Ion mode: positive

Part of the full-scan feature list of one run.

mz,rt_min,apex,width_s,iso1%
163.993,17.88,5.5e1,12,-
416.782,17.88,4.1e1,7,-
314.881,17.88,3.4e1,7,-
303.880,17.89,1.6e2,11,-
285.853,17.89,1.5e2,4,-
171.992,17.89,1.2e2,11,-
289.853,17.89,1.0e2,7,-
125.959,17.89,8.9e1,10,-
293.858,17.89,8.7e1,5,-
277.866,17.89,8.2e1,8,-
145.931,17.89,7.4e1,13,-
301.888,17.89,7.1e1,7,-
247.941,17.89,5.5e1,17,-
140.959,17.89,5.5e1,12,-
309.876,17.89,4.3e1,6,-
139.993,17.89,4.1e1,5,-
313.890,17.89,3.4e1,3,-
104.006,17.89,3.2e1,6,-
169.978,17.90,1.1e2,14,-
152.955,17.90,6.1e1,8,-
126.965,17.90,5.4e1,17,-
109.021,17.90,3.5e1,15,-
199.989,17.91,5.1e1,6,-
102.014,17.91,4.8e1,19,-
299.885,17.92,1.6e2,8,-
110.520,17.92,7.4e1,12,-
153.003,17.92,5.2e1,3,-
416.790,17.92,4.3e1,5,-
421.791,17.92,3.7e1,4,-
297.879,17.93,1.4e2,11,-
138.995,17.93,5.0e1,11,-
112.958,17.93,4.6e1,6,-
117.936,17.93,3.7e1,13,-
408.784,17.94,1.3e2,14,-
105.964,17.94,8.0e1,6,-
276.892,17.94,5.3e1,5,-
302.869,17.94,4.1e1,4,-
159.968,17.94,1.6e2,22,-
297.882,17.94,1.3e2,4,-
254.858,17.94,9.2e1,11,-
